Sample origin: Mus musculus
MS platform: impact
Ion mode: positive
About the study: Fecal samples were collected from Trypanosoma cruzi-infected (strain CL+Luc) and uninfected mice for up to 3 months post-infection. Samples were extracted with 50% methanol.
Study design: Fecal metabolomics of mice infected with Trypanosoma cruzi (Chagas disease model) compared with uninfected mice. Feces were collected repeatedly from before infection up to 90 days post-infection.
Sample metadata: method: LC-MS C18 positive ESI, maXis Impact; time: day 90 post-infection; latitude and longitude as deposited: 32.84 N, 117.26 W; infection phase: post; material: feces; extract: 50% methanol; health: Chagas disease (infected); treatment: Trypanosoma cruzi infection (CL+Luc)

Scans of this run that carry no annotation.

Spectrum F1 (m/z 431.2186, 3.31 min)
strong (>30%): 177.059
medium (5-30%): 86.102 121.069 145.032 149.064 178.063 267.093 285.104 303.113 429.248

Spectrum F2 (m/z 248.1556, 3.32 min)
strong (>30%): 155.122 225.094
medium (5-30%): 84.086 91.060 107.054 112.117 113.076 131.054 210.071 226.098

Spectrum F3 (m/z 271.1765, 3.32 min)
strong (>30%): 107.054 112.117 150.072 155.122 191.074
medium (5-30%): 84.087 135.048 163.080 165.095 206.120

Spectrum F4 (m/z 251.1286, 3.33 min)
strong (>30%): 112.116 155.123 156.126 205.021 223.032 225.094 226.097
medium (5-30%): 84.086 211.075 241.040

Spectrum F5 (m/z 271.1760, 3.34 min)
strong (>30%): 107.054 112.117 150.072 155.122 191.074
medium (5-30%): 84.086 113.076 135.049 163.079 165.095

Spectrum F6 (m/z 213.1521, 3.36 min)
strong (>30%): 135.121
medium (5-30%): 79.060 83.055 91.059 93.075 105.049 107.090 133.106 136.124
weak (<5%): 149.137

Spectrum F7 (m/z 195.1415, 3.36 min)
strong (>30%): 135.122
medium (5-30%): 79.060 91.060 93.075 95.055 105.050 105.075 107.055 107.091 133.105

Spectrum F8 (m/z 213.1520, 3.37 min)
strong (>30%): 93.075 135.121
medium (5-30%): 79.060 81.076 91.060 105.049 107.091 133.106 136.126 149.136

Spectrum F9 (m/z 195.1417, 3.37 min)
strong (>30%): 135.121
medium (5-30%): 79.060 91.059 93.075 95.055 105.049 105.075 107.090 133.106 135.049

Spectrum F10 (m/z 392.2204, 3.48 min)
strong (>30%): 98.102 171.154 199.148 319.175
medium (5-30%): 86.067 86.103 88.082 120.086 155.123 166.090

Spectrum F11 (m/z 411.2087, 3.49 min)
strong (>30%): 130.070 159.096 170.064
medium (5-30%): 132.084 134.064 136.080 142.070 179.085 180.071 221.097

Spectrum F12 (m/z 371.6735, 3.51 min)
strong (>30%): 110.076 120.085 153.070 217.136 245.131
medium (5-30%): 70.071 111.060 121.048 171.027 181.064

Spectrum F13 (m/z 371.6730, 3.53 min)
strong (>30%): 110.076 120.085 153.070 217.137 245.131
medium (5-30%): 70.071 111.060 121.048 142.036 181.064

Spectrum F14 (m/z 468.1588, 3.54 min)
strong (>30%): 468.159
medium (5-30%): 206.121 236.131 455.257
weak (<5%): 137.065 235.149 250.147 306.221 307.204 324.231

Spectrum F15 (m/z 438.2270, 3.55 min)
strong (>30%): 132.070 147.049 206.121
medium (5-30%): 86.101 204.106 205.138 245.152 277.192 294.221 425.247

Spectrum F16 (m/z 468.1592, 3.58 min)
strong (>30%): 206.121 236.132 455.256 468.160
medium (5-30%): 107.055 137.065 235.146 250.147 307.205 324.233

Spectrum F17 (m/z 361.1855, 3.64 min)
strong (>30%): 289.165 361.186
medium (5-30%): 137.063 290.166

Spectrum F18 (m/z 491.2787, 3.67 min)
strong (>30%): 145.065 199.148
medium (5-30%): 98.101 116.075 120.085 171.153 200.149 227.142 263.142 491.279

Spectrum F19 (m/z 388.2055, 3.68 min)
strong (>30%): 116.075 120.086 182.053 194.054 372.190 386.188
medium (5-30%): 199.076 290.146 373.195 386.231

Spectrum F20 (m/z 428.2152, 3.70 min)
strong (>30%): 86.102 110.076 120.086 217.137 245.131 273.126
medium (5-30%): 84.050 101.077 216.128 232.078

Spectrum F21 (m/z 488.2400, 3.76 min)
strong (>30%): 166.054
medium (5-30%): 108.049 120.086 122.064 126.060 138.060 167.058 170.122 295.168 488.241

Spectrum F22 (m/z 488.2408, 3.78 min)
strong (>30%): 166.054
medium (5-30%): 108.050 120.085 122.064 126.059 138.059 167.058 170.122 295.168 488.241

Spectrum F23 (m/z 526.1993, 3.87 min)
strong (>30%): 526.200
medium (5-30%): 218.105 331.189
weak (<5%): 110.076 180.107 200.096 228.089 245.116 313.177 523.268

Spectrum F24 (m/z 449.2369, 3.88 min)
strong (>30%): 377.216 449.237
medium (5-30%): 86.102 120.085 144.109 159.097 180.104 290.105 308.116 378.220

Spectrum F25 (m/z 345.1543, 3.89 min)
strong (>30%): 273.135 345.154
medium (5-30%): 131.092 133.105 159.122 166.090 215.129 230.047 287.150 327.100

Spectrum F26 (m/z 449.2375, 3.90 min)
strong (>30%): 180.106 377.217 378.220 449.238
medium (5-30%): 120.085 156.084 164.074 244.099 290.103 308.117

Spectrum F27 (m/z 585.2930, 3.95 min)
strong (>30%): 166.054 302.990 585.293
medium (5-30%): 120.086 138.060 167.057 281.008 295.167 303.993 541.266

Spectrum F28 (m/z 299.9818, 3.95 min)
strong (>30%): 177.016 207.977 225.988 235.003 243.998 281.007
medium (5-30%): 189.968 193.976 236.007 237.001

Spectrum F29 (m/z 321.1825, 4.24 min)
strong (>30%): 108.086 136.082 148.080 150.095 166.090 168.107 194.086
medium (5-30%): 106.069 134.064 178.089

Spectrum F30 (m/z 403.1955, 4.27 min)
strong (>30%): 331.175 403.197
medium (5-30%): 273.168 332.179 345.192
weak (<5%): 273.128 333.179 357.165

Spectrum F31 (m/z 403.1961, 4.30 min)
strong (>30%): 331.175 403.197
medium (5-30%): 273.169 332.178 345.194
weak (<5%): 273.131 333.179

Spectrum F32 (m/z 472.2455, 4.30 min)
strong (>30%): 180.106
medium (5-30%): 156.081 181.109 229.078 247.088 303.174 347.163 351.186 369.198 451.171

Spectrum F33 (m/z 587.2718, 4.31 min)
strong (>30%): 297.147
medium (5-30%): 116.076 120.085 183.081 229.085 263.143 298.151 325.142 343.169 344.176

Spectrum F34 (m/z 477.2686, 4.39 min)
strong (>30%): 405.248 477.269
medium (5-30%): 399.128 406.251
weak (<5%): 125.088 180.106 351.188 352.189 369.198 407.255

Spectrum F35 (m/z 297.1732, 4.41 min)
strong (>30%): 124.080 125.088 164.074 211.126 285.163
medium (5-30%): 110.065 136.080 212.133 283.146 286.168

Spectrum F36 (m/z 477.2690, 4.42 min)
strong (>30%): 405.249 477.269
medium (5-30%): 125.088 180.106 301.157 329.149 351.188 369.196 406.251
weak (<5%): 343.177

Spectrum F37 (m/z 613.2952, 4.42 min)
strong (>30%): 343.168 365.150 366.155 536.237 591.318 613.302
medium (5-30%): 344.173 462.270 490.234 537.240

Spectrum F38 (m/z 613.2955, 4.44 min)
strong (>30%): 343.168 365.151 366.156 462.269 490.235 536.239 591.321 613.302
medium (5-30%): 537.244 593.335

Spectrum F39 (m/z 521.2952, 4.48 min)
strong (>30%): 449.275 521.298
medium (5-30%): 450.277 519.293
weak (<5%): 116.075 124.083 255.172 293.218 343.164 378.160

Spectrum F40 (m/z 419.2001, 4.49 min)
strong (>30%): 249.105 345.190 347.176 417.210 419.198
medium (5-30%): 273.171 289.135 295.149 307.148 346.196

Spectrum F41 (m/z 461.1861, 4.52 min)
strong (>30%): 304.192 461.187
medium (5-30%): 137.063 286.182 323.098 364.143 372.156 373.149 384.158 459.280

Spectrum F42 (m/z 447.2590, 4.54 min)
strong (>30%): 375.238 447.259
medium (5-30%): 124.079 134.032 253.196 351.186 376.239
weak (<5%): 110.076 136.065 445.259

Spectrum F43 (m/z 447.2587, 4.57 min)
strong (>30%): 375.238 447.259
medium (5-30%): 124.079 376.241
weak (<5%): 110.077 136.068 140.111 445.256

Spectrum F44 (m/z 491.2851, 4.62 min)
strong (>30%): 419.263 491.284
medium (5-30%): 351.186 369.196 420.268
weak (<5%): 149.100 421.269 489.320

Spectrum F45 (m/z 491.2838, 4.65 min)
strong (>30%): 419.265 491.285
medium (5-30%): 367.131 368.140 369.197 420.268
weak (<5%): 149.101 180.106 204.069 351.189

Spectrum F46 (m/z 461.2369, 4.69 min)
strong (>30%): 228.050 389.219 461.237
medium (5-30%): 144.106 159.122 256.045 267.172 331.213 390.221 459.238

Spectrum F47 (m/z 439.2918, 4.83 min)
strong (>30%): 85.034 123.049 131.075 277.183 439.292
medium (5-30%): 103.081 163.080 249.191 379.215 382.322

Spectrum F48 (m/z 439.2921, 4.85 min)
strong (>30%): 131.075 137.065
medium (5-30%): 85.034 103.081 123.049 132.078 163.079 277.182 308.070 351.088

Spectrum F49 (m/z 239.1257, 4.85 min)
strong (>30%): 133.021 151.032 154.079 174.094 191.064
medium (5-30%): 105.043 125.060 134.065 203.116 209.073

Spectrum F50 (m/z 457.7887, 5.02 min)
strong (>30%): 389.254
medium (5-30%): 149.102 159.120 161.137 355.263 387.236 390.259 429.235 431.265 447.242

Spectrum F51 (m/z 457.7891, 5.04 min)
strong (>30%): 389.253
medium (5-30%): 133.107 145.106 147.122 149.101 355.266 363.219 390.255 447.240 456.272

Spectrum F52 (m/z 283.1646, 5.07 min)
strong (>30%): 206.118 215.123 224.128
medium (5-30%): 105.075 119.089 159.121 187.110 196.115 200.118 233.133

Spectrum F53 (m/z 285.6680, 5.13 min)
strong (>30%): 206.119 215.124 224.128 233.134
medium (5-30%): 105.074 145.106 159.120 187.110 200.117 271.125

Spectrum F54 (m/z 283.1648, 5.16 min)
strong (>30%): 206.118 215.123 224.128 233.134
medium (5-30%): 105.074 133.106 144.066 145.106 159.121 200.117

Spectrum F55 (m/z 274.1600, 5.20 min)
strong (>30%): 95.091 206.116 215.123 224.129
medium (5-30%): 143.057 147.123 159.121 161.136 196.097 197.115

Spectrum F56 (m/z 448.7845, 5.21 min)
strong (>30%): 429.233 447.244
medium (5-30%): 124.081 140.111 159.121 355.265 356.269 411.221 430.236 446.271

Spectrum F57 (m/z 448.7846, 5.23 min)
strong (>30%): 355.266 429.234 447.244
medium (5-30%): 124.080 140.112 147.123 159.122 253.193 411.225 446.270

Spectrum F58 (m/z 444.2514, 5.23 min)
strong (>30%): 138.096 251.179
medium (5-30%): 122.065 124.080 139.098 140.112 207.153 252.184 279.172 444.250

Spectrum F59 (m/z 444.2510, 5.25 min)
strong (>30%): 138.096 251.178
medium (5-30%): 122.065 124.080 139.099 140.112 207.152 252.182 429.235 444.254

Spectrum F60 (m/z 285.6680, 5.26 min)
strong (>30%): 206.118 215.123 224.128
medium (5-30%): 133.106 159.121 196.097 197.113 200.118 233.133 271.126

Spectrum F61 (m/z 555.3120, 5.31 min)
strong (>30%): 555.311
medium (5-30%): 85.034 105.075 119.091 130.055 144.107 189.167 333.207 457.331 553.301

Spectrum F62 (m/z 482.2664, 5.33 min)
strong (>30%): 176.111 335.192 353.202
medium (5-30%): 158.101 169.138 188.147 289.194 317.181 336.195 354.207

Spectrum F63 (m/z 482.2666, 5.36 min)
strong (>30%): 335.192 353.202
medium (5-30%): 158.101 176.112 188.148 241.158 289.193 317.181 336.197 354.205

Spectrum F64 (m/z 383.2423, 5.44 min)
strong (>30%): 383.243
medium (5-30%): 72.087 149.100 151.079 163.080 292.230 346.274 350.308 363.303 367.336

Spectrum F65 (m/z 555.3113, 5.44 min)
strong (>30%): 555.311
medium (5-30%): 85.034 122.031 130.091 133.105 144.106 189.168 203.184 274.114 333.209

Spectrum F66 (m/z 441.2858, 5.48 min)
strong (>30%): 335.190 353.202 441.284
medium (5-30%): 95.092 149.100 301.159 317.183 336.196 354.207 439.269

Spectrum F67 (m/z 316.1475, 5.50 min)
strong (>30%): 180.106 240.058
medium (5-30%): 120.086 124.082 181.110 196.069 204.038 214.079 222.047 258.068

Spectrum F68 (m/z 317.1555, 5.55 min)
strong (>30%): 180.106 240.058
medium (5-30%): 124.080 138.097 181.110 204.036 222.048 224.064 242.073 258.068

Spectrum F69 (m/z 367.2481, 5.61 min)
strong (>30%): 367.248
medium (5-30%): 149.135 157.105 159.123 229.079 365.229 365.269
weak (<5%): 135.122 149.100

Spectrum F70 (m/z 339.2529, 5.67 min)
strong (>30%): 180.106
medium (5-30%): 124.081 204.038 222.048 224.062 228.053 240.058 242.073 282.031 339.249

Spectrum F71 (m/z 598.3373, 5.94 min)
strong (>30%): 146.064 162.059 190.054 208.064 355.266
medium (5-30%): 163.063 191.057 209.067 356.269
weak (<5%): 245.157

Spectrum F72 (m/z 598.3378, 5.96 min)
strong (>30%): 162.059 190.054 208.064 355.265
medium (5-30%): 146.064 163.062 191.057 209.067 356.269
weak (<5%): 245.156

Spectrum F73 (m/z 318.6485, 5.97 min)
strong (>30%): 238.042 264.021 282.032
medium (5-30%): 119.091 145.105 210.047 220.034 222.012 246.011 256.052

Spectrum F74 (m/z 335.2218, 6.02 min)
strong (>30%): 151.080 335.221
medium (5-30%): 95.092 109.106 123.020 123.085 149.136 191.111

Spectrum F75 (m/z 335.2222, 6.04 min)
strong (>30%): 335.222
medium (5-30%): 109.106 135.122 151.080 191.109 321.258
weak (<5%): 107.090 119.092 123.087 195.104

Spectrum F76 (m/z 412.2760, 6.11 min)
strong (>30%): 357.281
medium (5-30%): 107.091 135.122 147.122 149.135 161.136 175.152 215.182 247.174 358.284

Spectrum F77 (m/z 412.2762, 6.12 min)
strong (>30%): 357.282
medium (5-30%): 107.091 119.091 135.122 147.121 149.137 161.137 163.151 215.183 358.283

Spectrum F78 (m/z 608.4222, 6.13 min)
strong (>30%): 357.282 449.259
medium (5-30%): 165.096 214.050 358.285 431.249 432.252 450.262 467.270 605.325

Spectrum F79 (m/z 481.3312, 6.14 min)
strong (>30%): 481.331
medium (5-30%): 306.282 307.284 397.272 437.266
weak (<5%): 149.101 184.077 313.216 341.211 398.276

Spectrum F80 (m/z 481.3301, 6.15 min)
strong (>30%): 481.330
medium (5-30%): 149.100 306.282 307.285 397.272
weak (<5%): 184.078 191.108 313.214 341.208 437.268

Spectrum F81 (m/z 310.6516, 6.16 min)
strong (>30%): 220.032 238.043 248.027 266.036
medium (5-30%): 186.027 202.022 222.048 230.016 240.057 293.215

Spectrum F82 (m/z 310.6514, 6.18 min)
strong (>30%): 220.031 238.042 248.026 266.036
medium (5-30%): 202.021 222.047 230.016 240.057 284.047 293.215

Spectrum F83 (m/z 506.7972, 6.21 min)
strong (>30%): 248.026 266.037 355.265 357.280
medium (5-30%): 230.017 356.271 358.283 431.249 447.245 449.261

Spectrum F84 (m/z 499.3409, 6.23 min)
strong (>30%): 497.321 499.340
medium (5-30%): 497.805
weak (<5%): 333.243 461.290 461.799 479.319

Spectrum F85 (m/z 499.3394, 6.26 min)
strong (>30%): 497.316 499.340
medium (5-30%): 461.293 497.807
weak (<5%): 333.241 357.282 461.794 479.316

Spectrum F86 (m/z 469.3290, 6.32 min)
strong (>30%): 469.330
medium (5-30%): 159.121 467.315
weak (<5%): 107.090 109.106 147.122 161.136 201.097 383.258 449.258

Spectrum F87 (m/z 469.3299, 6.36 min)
strong (>30%): 469.330
medium (5-30%): 184.076 467.318
weak (<5%): 109.106 135.120 145.104 147.122 171.118 191.109 230.067

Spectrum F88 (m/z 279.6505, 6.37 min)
strong (>30%): 104.112 112.996 180.962 184.077
medium (5-30%): 86.102 125.004 136.935 154.945 198.973 216.981

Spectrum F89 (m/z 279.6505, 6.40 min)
strong (>30%): 104.112 112.996 125.004 136.936 184.077
medium (5-30%): 131.005 154.947 180.961 198.971 228.982

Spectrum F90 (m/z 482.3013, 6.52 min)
strong (>30%): 482.299
medium (5-30%): 131.075 149.102 189.128 201.101 308.297 397.276 446.289 446.787 479.276

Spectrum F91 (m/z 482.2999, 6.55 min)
strong (>30%): 308.298 482.299
medium (5-30%): 149.099 189.134 201.101 309.301 397.275 446.286 446.790
weak (<5%): 331.229

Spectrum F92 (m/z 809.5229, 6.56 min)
strong (>30%): 809.523
weak (<5%): 131.075 351.255 483.306 737.504 738.511

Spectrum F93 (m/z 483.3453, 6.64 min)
strong (>30%): 483.345
medium (5-30%): 481.330
weak (<5%): 149.101 149.137 175.150 232.151 308.295 334.239 446.284 463.285

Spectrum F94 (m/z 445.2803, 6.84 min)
strong (>30%): 149.101 201.100 409.270 445.281
medium (5-30%): 119.090 174.093 189.132 194.111 223.133 409.764

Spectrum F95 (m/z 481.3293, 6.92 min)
strong (>30%): 481.331
medium (5-30%): 104.112 184.078 187.041 317.248 318.252
weak (<5%): 125.004 240.102 355.219 479.314

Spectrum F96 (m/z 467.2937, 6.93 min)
strong (>30%): 465.299 467.295
medium (5-30%): 133.109 149.101 189.131 292.303 331.177
weak (<5%): 95.090 175.119 315.232

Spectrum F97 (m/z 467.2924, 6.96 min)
strong (>30%): 149.100 467.298
medium (5-30%): 95.090 133.106 175.117 187.154 189.131 252.130 412.369 465.298

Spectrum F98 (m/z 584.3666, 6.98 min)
strong (>30%): 584.366
medium (5-30%): 131.074 548.356 548.857 549.357
weak (<5%): 103.079 117.094 135.122 230.120 299.144

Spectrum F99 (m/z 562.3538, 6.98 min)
strong (>30%): 562.352
medium (5-30%): 131.075 526.343 526.844 527.343
weak (<5%): 117.097 201.101 230.124 259.142 527.846

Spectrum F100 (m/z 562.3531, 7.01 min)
strong (>30%): 562.353
medium (5-30%): 131.076 526.341 526.844
weak (<5%): 103.080 117.095 230.120 527.345 559.362 560.359
